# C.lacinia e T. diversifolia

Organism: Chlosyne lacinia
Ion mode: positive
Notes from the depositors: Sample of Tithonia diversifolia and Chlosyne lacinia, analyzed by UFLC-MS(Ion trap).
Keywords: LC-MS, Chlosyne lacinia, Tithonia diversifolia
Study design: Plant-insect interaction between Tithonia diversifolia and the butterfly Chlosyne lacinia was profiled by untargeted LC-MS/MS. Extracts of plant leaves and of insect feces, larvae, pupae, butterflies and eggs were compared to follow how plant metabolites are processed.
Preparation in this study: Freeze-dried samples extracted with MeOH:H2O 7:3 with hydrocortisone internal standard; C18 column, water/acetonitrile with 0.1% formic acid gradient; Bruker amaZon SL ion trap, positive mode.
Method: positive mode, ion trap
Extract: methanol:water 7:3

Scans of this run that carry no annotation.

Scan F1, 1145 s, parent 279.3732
**dominant (over 50%)** 219.151; 149.150
**minor (5 to 20%)** 205.140; 201.167
**trace (up to 5%)** 263.304; 237.208; 223.273

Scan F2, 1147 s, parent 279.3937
**dominant (over 50%)** 219.102; 149.114
**major (20 to 50%)** 205.143; 201.160
**trace (up to 5%)** 247.273; 217.117; 204.793; 223.166

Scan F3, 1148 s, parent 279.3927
**dominant (over 50%)** 219.115; 149.137
**major (20 to 50%)** 205.131
**minor (5 to 20%)** 201.152; 209.242
**trace (up to 5%)** 223.170

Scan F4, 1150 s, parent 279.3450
**dominant (over 50%)** 219.134; 149.093
**major (20 to 50%)** 205.136
**minor (5 to 20%)** 201.190
**trace (up to 5%)** 243.149; 187.148

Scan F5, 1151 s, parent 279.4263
**dominant (over 50%)** 219.153; 149.104
**minor (5 to 20%)** 201.071; 205.159
**trace (up to 5%)** 223.179; 187.086; 215.023

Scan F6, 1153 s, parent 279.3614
**dominant (over 50%)** 219.112
**major (20 to 50%)** 149.125; 205.113
**minor (5 to 20%)** 201.189
**trace (up to 5%)** 223.142; 237.242; 261.242

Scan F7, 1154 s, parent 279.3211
**dominant (over 50%)** 219.106; 149.112
**major (20 to 50%)** 205.173; 201.158
**trace (up to 5%)** 215.148; 179.055

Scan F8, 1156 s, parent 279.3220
**dominant (over 50%)** 219.114; 149.107
**major (20 to 50%)** 205.128
**minor (5 to 20%)** 261.148
**trace (up to 5%)** 223.068; 173.158; 201.151

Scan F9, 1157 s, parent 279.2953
**dominant (over 50%)** 219.115; 149.115
**major (20 to 50%)** 205.115; 201.088

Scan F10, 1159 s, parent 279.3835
**dominant (over 50%)** 219.141
**major (20 to 50%)** 149.112
**minor (5 to 20%)** 205.062; 201.105

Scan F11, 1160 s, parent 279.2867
**dominant (over 50%)** 219.141
**major (20 to 50%)** 149.142; 201.153
**minor (5 to 20%)** 205.125

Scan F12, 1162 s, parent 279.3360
**dominant (over 50%)** 219.170
**major (20 to 50%)** 149.107
**minor (5 to 20%)** 205.126; 201.091
**trace (up to 5%)** 223.198

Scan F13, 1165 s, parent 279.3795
**dominant (over 50%)** 149.114; 219.089
**major (20 to 50%)** 201.058; 205.187
**minor (5 to 20%)** 191.145
**trace (up to 5%)** 109.086; 171.117; 183.055

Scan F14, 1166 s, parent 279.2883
**dominant (over 50%)** 219.120; 149.142
**major (20 to 50%)** 205.154
**minor (5 to 20%)** 201.134
**trace (up to 5%)** 131.148

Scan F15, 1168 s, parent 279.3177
**dominant (over 50%)** 219.125; 149.096
**major (20 to 50%)** 205.164
**minor (5 to 20%)** 201.048
**trace (up to 5%)** 165.148

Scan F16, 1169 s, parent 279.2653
**dominant (over 50%)** 219.148; 149.133
**major (20 to 50%)** 205.037
**minor (5 to 20%)** 201.083; 173.117
**trace (up to 5%)** 215.242; 205.215

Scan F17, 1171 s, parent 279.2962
**dominant (over 50%)** 219.129; 149.102
**major (20 to 50%)** 205.134
**minor (5 to 20%)** 201.115

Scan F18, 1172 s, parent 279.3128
**dominant (over 50%)** 219.125; 149.082
**minor (5 to 20%)** 205.087; 201.066

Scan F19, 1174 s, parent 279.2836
**dominant (over 50%)** 219.127; 149.087
**major (20 to 50%)** 205.087
**minor (5 to 20%)** 201.083
**trace (up to 5%)** 261.120

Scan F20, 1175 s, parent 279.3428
**dominant (over 50%)** 219.148; 149.149
**minor (5 to 20%)** 201.105; 205.057; 233.229
**trace (up to 5%)** 205.225; 223.240

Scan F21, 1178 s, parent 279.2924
**dominant (over 50%)** 219.136
**major (20 to 50%)** 149.100; 205.142; 201.125
**trace (up to 5%)** 237.117; 223.185; 261.117

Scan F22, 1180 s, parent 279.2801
**dominant (over 50%)** 219.144; 149.107
**minor (5 to 20%)** 201.153; 205.197; 204.868
**trace (up to 5%)** 258.024

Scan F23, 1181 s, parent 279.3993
**dominant (over 50%)** 219.096; 149.135
**major (20 to 50%)** 205.076
**minor (5 to 20%)** 201.075
**trace (up to 5%)** 261.054

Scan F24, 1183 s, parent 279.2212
**dominant (over 50%)** 149.134; 219.094
**major (20 to 50%)** 205.106; 201.105

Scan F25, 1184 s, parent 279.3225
**dominant (over 50%)** 219.131; 149.146
**major (20 to 50%)** 205.137
**minor (5 to 20%)** 201.111
**trace (up to 5%)** 203.941; 261.188

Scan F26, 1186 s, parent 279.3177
**dominant (over 50%)** 219.126; 149.110
**major (20 to 50%)** 205.095
**minor (5 to 20%)** 201.153
**trace (up to 5%)** 237.086

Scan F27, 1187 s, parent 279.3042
**dominant (over 50%)** 219.165
**major (20 to 50%)** 149.113; 205.136
**minor (5 to 20%)** 201.149
**trace (up to 5%)** 223.200

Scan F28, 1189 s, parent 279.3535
**dominant (over 50%)** 219.139
**major (20 to 50%)** 149.105; 205.098; 201.182
**trace (up to 5%)** 223.135

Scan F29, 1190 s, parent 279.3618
**dominant (over 50%)** 219.135
**major (20 to 50%)** 149.140
**minor (5 to 20%)** 205.105; 201.176

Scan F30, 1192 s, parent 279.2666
**dominant (over 50%)** 219.138; 149.098
**major (20 to 50%)** 205.124
**minor (5 to 20%)** 201.108; 141.148
**trace (up to 5%)** 261.278; 217.273

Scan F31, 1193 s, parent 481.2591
**dominant (over 50%)** 350.174
**minor (5 to 20%)** 435.269; 322.183
**trace (up to 5%)** 463.318; 463.117; 434.331

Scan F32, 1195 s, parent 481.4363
**dominant (over 50%)** 350.198
**major (20 to 50%)** 435.280
**minor (5 to 20%)** 351.188; 322.224
**trace (up to 5%)** 436.308; 463.316

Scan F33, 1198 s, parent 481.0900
**dominant (over 50%)** 350.168
**major (20 to 50%)** 434.289
**minor (5 to 20%)** 435.271; 322.198
**trace (up to 5%)** 462.281; 463.199

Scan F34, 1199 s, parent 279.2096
**dominant (over 50%)** 219.109; 149.110
**major (20 to 50%)** 205.117
**minor (5 to 20%)** 201.143; 232.958; 215.242
**trace (up to 5%)** 167.070

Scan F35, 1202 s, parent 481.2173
**dominant (over 50%)** 350.194
**major (20 to 50%)** 435.285; 434.278
**minor (5 to 20%)** 463.288
**trace (up to 5%)** 322.240

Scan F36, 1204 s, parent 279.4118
**dominant (over 50%)** 219.122
**major (20 to 50%)** 149.128
**minor (5 to 20%)** 201.132; 205.046
**trace (up to 5%)** 261.239

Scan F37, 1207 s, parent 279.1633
**dominant (over 50%)** 219.117; 149.128
**major (20 to 50%)** 201.138
**minor (5 to 20%)** 205.144
**trace (up to 5%)** 269.023; 194.180; 167.147

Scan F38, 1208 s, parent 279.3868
**dominant (over 50%)** 219.175
**major (20 to 50%)** 149.136; 201.091
**minor (5 to 20%)** 205.071
**trace (up to 5%)** 242.961

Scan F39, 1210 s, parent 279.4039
**dominant (over 50%)** 219.115
**major (20 to 50%)** 149.121; 205.137
**minor (5 to 20%)** 201.169
**trace (up to 5%)** 257.148

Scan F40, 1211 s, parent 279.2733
**dominant (over 50%)** 219.131
**major (20 to 50%)** 149.099; 201.120
**minor (5 to 20%)** 205.135

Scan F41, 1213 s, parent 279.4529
**dominant (over 50%)** 219.148
**major (20 to 50%)** 205.109; 149.127
**minor (5 to 20%)** 201.192; 261.177

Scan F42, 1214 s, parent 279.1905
**dominant (over 50%)** 219.134; 149.123
**minor (5 to 20%)** 205.174; 201.190; 223.153
**trace (up to 5%)** 204.844

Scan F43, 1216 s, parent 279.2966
**dominant (over 50%)** 219.135; 149.120
**major (20 to 50%)** 205.171; 201.097
**minor (5 to 20%)** 204.925
**trace (up to 5%)** 189.087; 173.148

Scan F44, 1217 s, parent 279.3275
**dominant (over 50%)** 219.147
**major (20 to 50%)** 149.118; 205.126
**minor (5 to 20%)** 201.095
**trace (up to 5%)** 204.017

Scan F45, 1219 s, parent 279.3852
**dominant (over 50%)** 219.143; 149.156
**major (20 to 50%)** 205.126; 201.134
**trace (up to 5%)** 225.179; 161.054

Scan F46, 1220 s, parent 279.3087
**dominant (over 50%)** 219.126; 149.111
**major (20 to 50%)** 205.138
**trace (up to 5%)** 205.255; 200.993; 227.992; 193.148

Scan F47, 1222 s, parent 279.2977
**dominant (over 50%)** 219.104
**major (20 to 50%)** 205.121; 149.108
**minor (5 to 20%)** 201.074; 261.199; 238.041

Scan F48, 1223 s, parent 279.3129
**dominant (over 50%)** 219.121
**major (20 to 50%)** 149.158
**minor (5 to 20%)** 205.167; 204.890; 201.159

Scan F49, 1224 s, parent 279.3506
**dominant (over 50%)** 219.103
**major (20 to 50%)** 149.152; 205.144
**minor (5 to 20%)** 201.167; 243.179
**trace (up to 5%)** 190.148; 225.211; 139.179

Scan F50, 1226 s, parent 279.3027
**dominant (over 50%)** 219.154; 149.120
**minor (5 to 20%)** 205.145; 201.177; 223.211; 261.242; 221.011
**trace (up to 5%)** 243.211

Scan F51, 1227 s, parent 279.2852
**dominant (over 50%)** 219.127; 149.105
**major (20 to 50%)** 205.023
**minor (5 to 20%)** 205.255; 201.114; 199.148; 191.211
**trace (up to 5%)** 250.992; 255.929; 204.242

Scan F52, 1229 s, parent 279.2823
**dominant (over 50%)** 219.140
**major (20 to 50%)** 149.085; 205.125; 201.102
**trace (up to 5%)** 167.214

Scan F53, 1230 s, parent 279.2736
**dominant (over 50%)** 219.113; 149.130
**major (20 to 50%)** 205.166
**minor (5 to 20%)** 201.083
**trace (up to 5%)** 167.055

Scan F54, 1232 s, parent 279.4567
**dominant (over 50%)** 219.133
**major (20 to 50%)** 149.110; 201.085; 205.142
**trace (up to 5%)** 223.242; 209.024; 261.233

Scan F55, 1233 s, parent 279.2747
**dominant (over 50%)** 219.110; 149.105
**major (20 to 50%)** 205.123
**minor (5 to 20%)** 201.084

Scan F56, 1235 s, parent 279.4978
**dominant (over 50%)** 219.096
**major (20 to 50%)** 149.128
**minor (5 to 20%)** 205.123; 201.094

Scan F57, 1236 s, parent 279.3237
**dominant (over 50%)** 219.124; 149.075
**major (20 to 50%)** 205.146
**trace (up to 5%)** 219.900; 177.179

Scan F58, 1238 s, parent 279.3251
**dominant (over 50%)** 219.135; 149.133
**major (20 to 50%)** 205.172
**minor (5 to 20%)** 201.065
**trace (up to 5%)** 258.929

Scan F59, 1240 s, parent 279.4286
**dominant (over 50%)** 219.099
**major (20 to 50%)** 149.126; 205.177; 201.106
**trace (up to 5%)** 261.148; 223.061

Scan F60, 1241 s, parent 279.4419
**dominant (over 50%)** 219.141; 149.109
**major (20 to 50%)** 205.108
**minor (5 to 20%)** 201.095
**trace (up to 5%)** 218.055; 259.128; 167.096

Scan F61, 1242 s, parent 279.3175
**dominant (over 50%)** 219.140; 149.092
**major (20 to 50%)** 205.150
**minor (5 to 20%)** 201.156
**trace (up to 5%)** 190.900; 223.119

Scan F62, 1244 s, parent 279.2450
**dominant (over 50%)** 219.118; 149.128
**minor (5 to 20%)** 205.120; 201.163
**trace (up to 5%)** 261.211; 223.239; 169.148; 243.118

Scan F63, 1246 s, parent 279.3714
**dominant (over 50%)** 219.156; 149.107
**major (20 to 50%)** 205.128; 201.109
**trace (up to 5%)** 223.148

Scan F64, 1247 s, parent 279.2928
**dominant (over 50%)** 219.153; 149.107
**minor (5 to 20%)** 201.111; 205.007; 205.235
**trace (up to 5%)** 167.179; 195.179

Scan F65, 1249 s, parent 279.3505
**dominant (over 50%)** 219.110; 149.114
**major (20 to 50%)** 205.149
**minor (5 to 20%)** 201.115
**trace (up to 5%)** 255.961

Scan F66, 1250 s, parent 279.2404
**dominant (over 50%)** 219.120; 149.153
**major (20 to 50%)** 201.124
**minor (5 to 20%)** 205.184; 204.912
**trace (up to 5%)** 167.211

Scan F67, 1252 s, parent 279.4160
**dominant (over 50%)** 219.145; 149.124
**major (20 to 50%)** 205.122; 201.152
**minor (5 to 20%)** 261.179

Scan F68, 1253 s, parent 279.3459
**dominant (over 50%)** 219.125; 149.132
**major (20 to 50%)** 205.127; 201.143
**minor (5 to 20%)** 241.933

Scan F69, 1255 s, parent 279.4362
**dominant (over 50%)** 219.132
**major (20 to 50%)** 149.120; 205.167
**minor (5 to 20%)** 201.118
**trace (up to 5%)** 261.211

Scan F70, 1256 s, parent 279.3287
**dominant (over 50%)** 219.147
**major (20 to 50%)** 149.124; 205.106
**minor (5 to 20%)** 201.178
**trace (up to 5%)** 191.117; 164.992

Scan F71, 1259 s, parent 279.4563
**dominant (over 50%)** 219.120; 149.168
**major (20 to 50%)** 201.168
**minor (5 to 20%)** 205.172

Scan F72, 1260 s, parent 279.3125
**dominant (over 50%)** 219.129; 149.142
**minor (5 to 20%)** 205.134; 201.037
**trace (up to 5%)** 264.211; 261.993

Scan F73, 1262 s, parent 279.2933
**dominant (over 50%)** 219.131; 149.083
**minor (5 to 20%)** 201.122; 243.086
**trace (up to 5%)** 125.148; 205.130; 167.117

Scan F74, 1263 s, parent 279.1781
**dominant (over 50%)** 219.133; 149.119
**major (20 to 50%)** 205.007; 201.056
**minor (5 to 20%)** 223.193; 165.211
**trace (up to 5%)** 191.088

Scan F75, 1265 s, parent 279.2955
**dominant (over 50%)** 219.076
**major (20 to 50%)** 149.129; 205.152
**minor (5 to 20%)** 201.162; 202.148; 204.861
**trace (up to 5%)** 191.055; 150.086

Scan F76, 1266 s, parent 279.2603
**dominant (over 50%)** 219.123
**major (20 to 50%)** 149.135
**minor (5 to 20%)** 205.155; 201.055
**trace (up to 5%)** 238.035; 261.173; 191.117; 233.086; 204.182; 215.117

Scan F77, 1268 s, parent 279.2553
**dominant (over 50%)** 219.129; 149.132
**major (20 to 50%)** 201.121
**minor (5 to 20%)** 205.134; 191.115
**trace (up to 5%)** 159.117

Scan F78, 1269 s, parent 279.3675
**dominant (over 50%)** 219.128
**major (20 to 50%)** 149.108; 205.147
**minor (5 to 20%)** 201.024
**trace (up to 5%)** 220.148; 187.024; 261.273; 201.249; 223.117

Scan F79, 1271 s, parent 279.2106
**dominant (over 50%)** 219.142
**major (20 to 50%)** 149.112; 201.079
**minor (5 to 20%)** 205.109
**trace (up to 5%)** 256.047; 261.262; 223.148

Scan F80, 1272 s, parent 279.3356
**dominant (over 50%)** 219.113
**major (20 to 50%)** 149.126; 205.138
**minor (5 to 20%)** 201.140; 223.117
**trace (up to 5%)** 225.136; 215.201

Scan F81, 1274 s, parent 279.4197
**dominant (over 50%)** 219.105; 149.121
**major (20 to 50%)** 205.146
**minor (5 to 20%)** 201.076
**trace (up to 5%)** 243.248; 167.079; 261.117; 215.211; 251.274

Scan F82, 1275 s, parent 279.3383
**dominant (over 50%)** 219.131; 149.139
**major (20 to 50%)** 205.113
**minor (5 to 20%)** 201.117; 167.033; 255.992; 223.086; 222.023; 261.148; 173.063
**trace (up to 5%)** 238.117

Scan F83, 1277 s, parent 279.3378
**dominant (over 50%)** 219.116; 149.097
**major (20 to 50%)** 205.166; 201.102
**trace (up to 5%)** 256.023; 261.165; 204.761

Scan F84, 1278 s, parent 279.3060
**dominant (over 50%)** 219.133; 149.106
**minor (5 to 20%)** 205.206; 223.105
**trace (up to 5%)** 167.078; 261.148

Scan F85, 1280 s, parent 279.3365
**dominant (over 50%)** 219.112
**major (20 to 50%)** 149.114; 201.125
**minor (5 to 20%)** 205.173

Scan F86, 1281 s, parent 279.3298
**dominant (over 50%)** 219.128
**major (20 to 50%)** 149.147; 205.114
**minor (5 to 20%)** 201.131
**trace (up to 5%)** 177.213

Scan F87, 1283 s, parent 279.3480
**dominant (over 50%)** 219.115
**major (20 to 50%)** 149.119
**minor (5 to 20%)** 205.045; 201.165
**trace (up to 5%)** 205.262; 249.180

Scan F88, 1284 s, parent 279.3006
**dominant (over 50%)** 219.126; 149.099
**minor (5 to 20%)** 201.069; 205.242
**trace (up to 5%)** 255.961; 204.804; 261.179

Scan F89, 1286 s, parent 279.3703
**dominant (over 50%)** 219.117; 149.106
**major (20 to 50%)** 205.156
**minor (5 to 20%)** 201.080; 261.211
**trace (up to 5%)** 242.164

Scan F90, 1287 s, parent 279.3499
**dominant (over 50%)** 219.102; 149.131
**major (20 to 50%)** 201.087
**minor (5 to 20%)** 205.124; 215.148
**trace (up to 5%)** 162.211

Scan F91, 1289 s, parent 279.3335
**dominant (over 50%)** 219.112
**major (20 to 50%)** 149.127; 205.135
**minor (5 to 20%)** 201.109; 261.233
**trace (up to 5%)** 242.273; 163.117
